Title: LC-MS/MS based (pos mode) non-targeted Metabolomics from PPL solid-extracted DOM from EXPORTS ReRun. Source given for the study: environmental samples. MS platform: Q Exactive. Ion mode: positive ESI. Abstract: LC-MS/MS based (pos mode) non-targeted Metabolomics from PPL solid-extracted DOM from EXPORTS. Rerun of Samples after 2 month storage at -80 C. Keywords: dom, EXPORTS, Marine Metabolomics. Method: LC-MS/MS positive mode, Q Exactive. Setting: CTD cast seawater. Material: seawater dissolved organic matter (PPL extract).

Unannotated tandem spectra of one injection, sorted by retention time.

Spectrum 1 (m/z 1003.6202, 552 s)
74.097 (66), 130.989 (5), 147.185 (11), 166.024 (6), 183.162 (100), 185.159 (37), 228.284 (6), 303.317 (11), 401.295 (28), 403.290 (27), 457.296 (6)

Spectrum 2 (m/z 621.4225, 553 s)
74.097 (100), 147.186 (9), 183.162 (48), 185.159 (13)

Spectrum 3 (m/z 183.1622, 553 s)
56.943 (4), 57.071 (11), 72.938 (8), 74.097 (100), 90.948 (4), 105.034 (15), 113.964 (21), 118.992 (3), 131.974 (9), 137.002 (3), 141.959 (3), 155.974 (5), 159.969 (7), 177.956 (3)

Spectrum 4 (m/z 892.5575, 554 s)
74.097 (60), 147.186 (11), 183.162 (100), 185.159 (11), 212.227 (2), 218.856 (10), 292.228 (12), 294.224 (4), 303.331 (3), 318.040 (2), 401.295 (23), 403.291 (13), 485.725 (2), 732.811 (2)

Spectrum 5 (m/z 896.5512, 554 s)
65.898 (4), 74.097 (100), 139.073 (5), 147.186 (18), 183.162 (94), 185.159 (59), 294.225 (12), 303.332 (12), 401.295 (6), 403.291 (27), 405.286 (14), 644.339 (6), 775.507 (6)

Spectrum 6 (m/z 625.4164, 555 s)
74.097 (100), 75.100 (5), 147.185 (7), 183.162 (21), 184.166 (2), 185.159 (29), 272.070 (2), 438.650 (2)

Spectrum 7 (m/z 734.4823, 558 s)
59.050 (3), 74.097 (100), 75.100 (3), 147.186 (14), 183.162 (48), 185.159 (44), 219.077 (4), 294.224 (3)

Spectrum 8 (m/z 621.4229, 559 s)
74.097 (100), 147.185 (9), 183.162 (49), 185.159 (12)

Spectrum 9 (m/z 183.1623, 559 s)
56.943 (4), 57.071 (9), 72.938 (10), 74.097 (100), 90.948 (4), 105.034 (8), 113.964 (25), 118.967 (3), 131.974 (9), 141.959 (4), 148.977 (3), 155.975 (5), 159.969 (7), 177.956 (3)

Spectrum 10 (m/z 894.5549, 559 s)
74.097 (67), 147.185 (14), 183.162 (100), 184.165 (2), 185.159 (33), 290.312 (2), 292.228 (6), 294.226 (8), 303.315 (4), 303.348 (3), 401.294 (16), 403.290 (24), 405.289 (6)

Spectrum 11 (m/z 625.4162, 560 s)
56.086 (2), 57.070 (3), 74.097 (100), 75.100 (5), 147.186 (7), 183.162 (25), 185.159 (36), 195.826 (3), 303.325 (7), 404.947 (2)

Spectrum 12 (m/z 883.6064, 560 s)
74.097 (100), 217.953 (12), 303.319 (2), 372.259 (10), 375.839 (2), 445.344 (9)

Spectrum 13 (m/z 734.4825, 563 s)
57.071 (2), 59.050 (3), 74.097 (100), 75.101 (2), 147.186 (14), 183.162 (47), 184.165 (3), 185.159 (49), 219.092 (8), 294.225 (3)

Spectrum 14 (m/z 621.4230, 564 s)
74.097 (100), 147.185 (10), 183.162 (59), 185.159 (13)

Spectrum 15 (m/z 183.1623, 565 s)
56.943 (6), 57.071 (9), 72.938 (14), 74.097 (100), 90.948 (6), 97.970 (3), 105.034 (4), 113.964 (34), 118.967 (3), 131.974 (18), 141.959 (6), 148.977 (3), 155.975 (5), 159.969 (10)

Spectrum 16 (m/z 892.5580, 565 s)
74.097 (66), 147.186 (11), 183.162 (100), 185.160 (12), 292.228 (8), 294.222 (2), 401.294 (20), 403.292 (13), 559.569 (2)

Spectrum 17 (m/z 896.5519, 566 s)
74.097 (100), 118.933 (3), 147.185 (13), 183.162 (80), 185.159 (44), 195.124 (4), 292.228 (6), 294.226 (8), 303.332 (4), 401.295 (4), 403.292 (20), 405.286 (14)

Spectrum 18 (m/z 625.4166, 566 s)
74.097 (100), 89.914 (2), 147.186 (9), 183.162 (24), 185.159 (30), 299.174 (2)

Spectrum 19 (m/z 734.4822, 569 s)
74.097 (100), 121.106 (2), 147.186 (11), 183.162 (52), 184.166 (3), 185.159 (42), 292.228 (2), 400.174 (2)

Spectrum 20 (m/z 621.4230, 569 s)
74.097 (100), 147.186 (10), 183.162 (56), 185.159 (14), 219.103 (2)

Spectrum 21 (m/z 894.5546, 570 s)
74.097 (94), 147.186 (18), 183.162 (100), 185.159 (28), 220.791 (9), 271.767 (3), 292.228 (7), 294.224 (7), 326.882 (3), 401.295 (20), 403.291 (29), 405.288 (6), 557.487 (3), 862.280 (4)

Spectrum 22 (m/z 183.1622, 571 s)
56.943 (8), 57.071 (11), 72.938 (22), 74.097 (100), 90.948 (9), 97.969 (4), 105.034 (4), 113.964 (41), 118.967 (4), 130.966 (3), 131.974 (21), 141.958 (8), 155.974 (4), 159.969 (17)

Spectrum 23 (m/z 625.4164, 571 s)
57.070 (4), 74.097 (100), 147.186 (9), 183.162 (31), 185.159 (38), 303.324 (8), 556.939 (3), 571.761 (3)

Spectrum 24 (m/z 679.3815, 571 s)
74.097 (100), 93.040 (5), 132.055 (63), 134.052 (10), 138.060 (6), 172.936 (6), 183.162 (13), 185.160 (9), 205.144 (11), 218.055 (14), 218.081 (27), 241.121 (10), 303.329 (8), 329.966 (7)

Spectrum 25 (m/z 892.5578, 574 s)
66.977 (3), 74.097 (69), 135.921 (3), 147.186 (12), 183.162 (100), 185.159 (13), 225.129 (4), 292.228 (9), 294.224 (4), 401.293 (24), 403.290 (16), 438.357 (2)

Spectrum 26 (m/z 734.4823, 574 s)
57.070 (2), 74.097 (100), 75.100 (4), 147.186 (13), 183.162 (49), 184.165 (3), 185.159 (55), 218.169 (6), 218.195 (4), 294.224 (4), 296.223 (2), 303.328 (2), 403.291 (3)

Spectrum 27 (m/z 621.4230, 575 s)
74.097 (100), 147.186 (10), 183.162 (47), 185.159 (12)

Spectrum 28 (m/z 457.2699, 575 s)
57.071 (11), 74.097 (100), 126.092 (2), 181.065 (37), 267.103 (2)

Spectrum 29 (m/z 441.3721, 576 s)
57.071 (8), 74.097 (100), 145.100 (5), 219.142 (22)

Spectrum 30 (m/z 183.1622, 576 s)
56.943 (9), 57.071 (10), 72.938 (24), 74.097 (100), 90.948 (10), 97.969 (4), 113.964 (49), 118.968 (4), 131.974 (25), 137.002 (4), 141.959 (10), 148.977 (4), 155.975 (4), 159.969 (17)

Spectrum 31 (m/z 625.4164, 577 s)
57.071 (3), 74.097 (100), 75.100 (4), 114.979 (3), 147.185 (11), 183.162 (26), 185.159 (34), 279.914 (3), 281.689 (3), 303.079 (3), 303.322 (5), 462.004 (3)

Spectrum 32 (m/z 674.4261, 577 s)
60.076 (4), 74.097 (100), 119.033 (5), 147.186 (11), 183.162 (63), 185.159 (13), 192.119 (4), 303.312 (8), 303.353 (8), 345.181 (4)

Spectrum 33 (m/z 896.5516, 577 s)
74.097 (100), 147.185 (15), 183.162 (80), 185.159 (47), 196.163 (4), 221.162 (11), 232.065 (5), 292.228 (6), 294.224 (6), 403.289 (17), 405.287 (11), 810.253 (4)

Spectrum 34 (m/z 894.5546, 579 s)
74.097 (86), 96.963 (3), 103.114 (3), 111.893 (3), 121.119 (3), 147.185 (10), 183.162 (100), 185.159 (30), 225.125 (4), 292.228 (6), 294.223 (6), 401.294 (12), 403.291 (20), 670.355 (4)

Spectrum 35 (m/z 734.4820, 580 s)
57.071 (3), 74.097 (100), 75.100 (3), 147.186 (14), 183.162 (56), 184.164 (2), 185.159 (53), 294.225 (5), 296.223 (3), 303.324 (6), 303.360 (2), 604.185 (2), 731.384 (2)

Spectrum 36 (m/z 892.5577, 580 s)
74.097 (80), 147.186 (16), 183.162 (100), 185.159 (13), 218.178 (18), 268.846 (4), 292.228 (9), 303.326 (4), 344.191 (3), 401.293 (24), 403.289 (12), 815.020 (3)

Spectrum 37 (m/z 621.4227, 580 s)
57.071 (2), 74.097 (100), 147.186 (9), 183.162 (49), 185.159 (14)

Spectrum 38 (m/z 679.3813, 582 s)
74.097 (100), 96.079 (8), 132.055 (63), 134.052 (13), 183.162 (12), 221.276 (12), 241.120 (9), 243.116 (6), 655.331 (6)

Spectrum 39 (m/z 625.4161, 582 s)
60.893 (3), 74.097 (100), 75.100 (4), 94.089 (3), 147.185 (6), 183.162 (24), 185.159 (34), 264.230 (3), 303.317 (4), 303.351 (4), 359.742 (3), 377.810 (3), 487.740 (3)

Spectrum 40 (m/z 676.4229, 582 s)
58.949 (5), 74.097 (100), 75.100 (7), 147.186 (9), 151.843 (5), 183.163 (40), 185.159 (15), 222.752 (7), 222.773 (11), 295.738 (5), 468.508 (7), 592.435 (6)

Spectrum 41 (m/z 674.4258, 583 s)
57.071 (6), 74.097 (100), 76.913 (4), 134.024 (4), 147.186 (9), 183.162 (48), 185.159 (10), 219.148 (22), 303.333 (6), 432.290 (4)

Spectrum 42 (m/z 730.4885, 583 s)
74.097 (100), 147.186 (13), 183.162 (78), 185.159 (14), 218.121 (2), 218.148 (3), 292.229 (4), 401.297 (2), 403.292 (2)

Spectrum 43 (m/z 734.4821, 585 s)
74.097 (100), 75.100 (3), 147.186 (12), 183.162 (50), 185.159 (47), 225.111 (2), 240.757 (2), 294.224 (4)

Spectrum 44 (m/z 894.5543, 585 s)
74.097 (85), 147.186 (16), 183.162 (100), 185.159 (34), 292.227 (12), 294.224 (5), 382.729 (3), 401.294 (21), 403.292 (27), 405.289 (4)

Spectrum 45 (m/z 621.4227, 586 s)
57.071 (3), 74.097 (100), 147.186 (10), 183.162 (49), 185.159 (14), 217.912 (3)

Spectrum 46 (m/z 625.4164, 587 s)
57.071 (4), 74.097 (100), 75.100 (4), 147.185 (6), 183.162 (27), 184.166 (4), 185.159 (37), 281.349 (4), 599.781 (4)

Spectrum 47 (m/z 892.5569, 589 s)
74.097 (62), 147.186 (15), 183.162 (100), 185.159 (13), 292.228 (11), 316.922 (4), 388.905 (4), 401.293 (29), 401.384 (4), 403.292 (20), 427.863 (4), 476.180 (4), 570.418 (5)

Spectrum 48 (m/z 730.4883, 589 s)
74.097 (100), 147.186 (16), 183.162 (95), 185.159 (19), 292.227 (5), 294.225 (3), 401.294 (2), 403.290 (2)

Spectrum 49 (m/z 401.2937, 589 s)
57.071 (3), 74.097 (100), 147.186 (4), 183.162 (12)

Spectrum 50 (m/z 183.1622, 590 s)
56.943 (8), 57.071 (10), 72.938 (23), 74.097 (100), 88.932 (4), 90.948 (12), 97.969 (5), 113.964 (54), 118.967 (4), 131.974 (24), 141.959 (10), 154.990 (4), 155.974 (4), 159.969 (20)

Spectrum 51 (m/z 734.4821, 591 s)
57.071 (2), 74.097 (100), 147.186 (11), 183.162 (52), 184.166 (2), 185.159 (49), 294.224 (3)

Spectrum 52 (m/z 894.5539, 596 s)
74.097 (86), 147.186 (14), 183.162 (100), 185.159 (30), 269.739 (4), 292.226 (5), 294.226 (5), 401.293 (15), 403.291 (20)

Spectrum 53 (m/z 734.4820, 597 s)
74.097 (100), 124.021 (2), 147.186 (12), 183.162 (53), 185.159 (50), 186.162 (2), 225.132 (3), 294.224 (3), 296.221 (2), 344.880 (2), 405.286 (3), 473.409 (2), 519.525 (2), 605.763 (2)

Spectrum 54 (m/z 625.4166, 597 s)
74.097 (100), 147.185 (8), 183.162 (28), 185.159 (43), 191.143 (4), 342.048 (4)

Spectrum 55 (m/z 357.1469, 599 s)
59.894 (3), 74.097 (5), 93.877 (3), 220.227 (11), 303.323 (3), 357.147 (100)

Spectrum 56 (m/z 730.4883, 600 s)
74.097 (100), 147.186 (14), 183.162 (98), 185.159 (19), 218.976 (4), 292.230 (6), 294.225 (2), 401.293 (3), 403.293 (3)

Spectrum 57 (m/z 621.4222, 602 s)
74.097 (100), 147.186 (9), 183.162 (56), 185.160 (14), 303.326 (3)

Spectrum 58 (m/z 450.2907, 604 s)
57.071 (7), 74.097 (44), 84.052 (4), 158.123 (4), 218.275 (26), 427.140 (7), 450.290 (100)

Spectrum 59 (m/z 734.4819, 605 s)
57.071 (2), 74.097 (100), 75.100 (4), 120.161 (2), 147.186 (15), 183.162 (44), 184.166 (3), 185.159 (51), 367.800 (3), 562.873 (3)

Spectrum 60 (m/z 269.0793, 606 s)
55.055 (3), 57.071 (4), 67.055 (2), 69.071 (5), 81.071 (3), 83.086 (3), 93.070 (3), 95.086 (4), 109.101 (2), 142.939 (100), 217.078 (15), 221.982 (2), 223.147 (3), 269.079 (53)

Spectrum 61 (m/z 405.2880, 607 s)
57.071 (4), 63.016 (2), 74.097 (100), 185.159 (7), 186.107 (2), 235.917 (3), 303.331 (3), 345.188 (3)

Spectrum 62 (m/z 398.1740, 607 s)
59.897 (3), 74.097 (39), 116.124 (4), 303.329 (5), 357.147 (100), 398.172 (5)

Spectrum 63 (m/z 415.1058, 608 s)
74.097 (11), 80.948 (29), 143.087 (4), 151.808 (4), 208.249 (4), 357.147 (100), 398.170 (7)

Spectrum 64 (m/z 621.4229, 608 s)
74.097 (100), 147.186 (10), 183.162 (51), 185.159 (13), 220.202 (4)

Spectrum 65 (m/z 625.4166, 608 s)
74.097 (100), 75.101 (4), 89.921 (4), 147.186 (8), 183.162 (20), 185.159 (24), 221.800 (12)

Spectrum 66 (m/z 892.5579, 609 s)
74.097 (86), 99.993 (5), 147.185 (15), 183.162 (100), 185.159 (11), 265.222 (6), 294.228 (6), 401.295 (25), 403.290 (12), 561.277 (6)

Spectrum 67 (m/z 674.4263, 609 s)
74.097 (100), 75.022 (5), 75.100 (7), 161.946 (6), 179.119 (6), 183.162 (53), 185.159 (15), 195.162 (7), 478.215 (7)

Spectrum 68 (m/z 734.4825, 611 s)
74.097 (100), 75.100 (2), 147.186 (7), 183.162 (36), 184.165 (3), 185.159 (36), 186.162 (3), 204.851 (2), 222.794 (2), 294.225 (3), 303.316 (3), 303.349 (3), 434.270 (2), 435.965 (2)

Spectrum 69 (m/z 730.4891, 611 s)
74.097 (100), 147.186 (13), 183.162 (92), 185.160 (16), 217.164 (11), 292.229 (6), 294.225 (3), 403.292 (3)

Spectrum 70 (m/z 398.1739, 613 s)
74.097 (31), 157.179 (5), 217.771 (15), 217.797 (19), 267.875 (5), 276.867 (5), 304.975 (5), 357.147 (100), 398.170 (6)

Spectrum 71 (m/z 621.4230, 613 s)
57.071 (3), 74.097 (100), 147.186 (13), 183.162 (57), 185.159 (16)

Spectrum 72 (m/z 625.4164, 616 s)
74.097 (100), 80.949 (4), 147.185 (7), 151.956 (3), 165.920 (4), 166.830 (3), 183.162 (17), 185.159 (31), 238.235 (4), 346.047 (4), 542.834 (4), 562.850 (4)

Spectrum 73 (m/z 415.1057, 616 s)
50.995 (2), 74.097 (6), 80.948 (23), 165.889 (2), 357.097 (5), 357.147 (100), 398.172 (5)

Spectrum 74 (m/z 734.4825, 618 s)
74.097 (100), 75.101 (3), 105.135 (2), 141.953 (2), 147.186 (13), 183.162 (46), 184.165 (4), 185.159 (47), 217.152 (7), 217.178 (12), 303.322 (4)

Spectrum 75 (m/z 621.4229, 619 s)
74.097 (100), 147.186 (10), 183.162 (57), 185.159 (12), 219.744 (4)

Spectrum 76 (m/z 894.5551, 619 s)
74.097 (100), 147.186 (15), 183.162 (98), 185.159 (29), 217.226 (43), 252.250 (5), 292.229 (8), 303.322 (15), 303.358 (6), 401.293 (17), 403.290 (24), 405.290 (7), 592.351 (6), 664.372 (6)

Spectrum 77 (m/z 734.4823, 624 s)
60.896 (2), 74.097 (100), 75.100 (4), 86.040 (2), 147.185 (10), 183.162 (38), 185.159 (37), 185.189 (2), 218.233 (13), 292.227 (3), 303.325 (4)

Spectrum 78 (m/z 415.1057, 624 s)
74.097 (3), 80.948 (24), 303.343 (4), 357.097 (5), 357.147 (100), 357.200 (3), 398.174 (3)

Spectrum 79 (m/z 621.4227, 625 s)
74.097 (100), 147.186 (10), 183.162 (56), 185.159 (12), 303.332 (2)

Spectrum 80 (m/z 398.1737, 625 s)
53.926 (3), 74.097 (12), 139.078 (3), 167.033 (3), 217.161 (24), 234.926 (3), 303.338 (6), 348.203 (3), 357.147 (100), 398.174 (4)

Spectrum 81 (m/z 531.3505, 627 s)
59.037 (4), 59.041 (2), 74.097 (12), 80.948 (5), 209.927 (2), 332.117 (2), 357.147 (17), 473.345 (18), 475.207 (2), 477.419 (2), 531.348 (100)

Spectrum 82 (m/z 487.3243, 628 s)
68.928 (2), 74.097 (12), 188.877 (2), 303.310 (4), 303.346 (4), 429.319 (19), 476.381 (2), 487.317 (100)

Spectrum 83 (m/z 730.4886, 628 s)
74.097 (100), 147.186 (14), 183.162 (81), 185.159 (15), 216.978 (3), 217.004 (4), 292.228 (4), 401.293 (3)

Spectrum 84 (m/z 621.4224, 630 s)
74.097 (100), 147.186 (8), 183.162 (46), 185.159 (11), 217.922 (7)

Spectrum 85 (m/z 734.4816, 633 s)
74.097 (100), 75.100 (4), 147.186 (13), 183.162 (50), 184.165 (3), 185.159 (45), 219.873 (9), 232.759 (2), 245.293 (2), 294.224 (4), 296.222 (3), 483.515 (2), 593.589 (2)

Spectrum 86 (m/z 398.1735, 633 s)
74.097 (13), 97.101 (3), 152.842 (3), 296.209 (3), 303.316 (4), 315.151 (3), 357.147 (100), 398.176 (3)

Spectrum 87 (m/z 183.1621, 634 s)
56.943 (4), 57.071 (8), 72.938 (12), 74.097 (100), 90.948 (5), 113.964 (26), 131.974 (12), 141.959 (5), 154.990 (2), 159.969 (8)

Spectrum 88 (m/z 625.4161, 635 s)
57.070 (3), 74.097 (100), 75.100 (4), 80.948 (3), 147.185 (8), 183.162 (21), 185.159 (35), 217.958 (7), 217.984 (9), 303.339 (3), 357.149 (3)

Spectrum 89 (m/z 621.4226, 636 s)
74.097 (100), 147.186 (9), 183.162 (51), 185.159 (12), 218.050 (4)

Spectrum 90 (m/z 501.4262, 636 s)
57.071 (10), 74.097 (100), 80.949 (10), 118.844 (9), 261.130 (65), 303.332 (19), 319.136 (82), 443.333 (32)

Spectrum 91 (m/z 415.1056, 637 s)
74.097 (5), 80.948 (27), 303.341 (2), 357.147 (100), 398.173 (4)
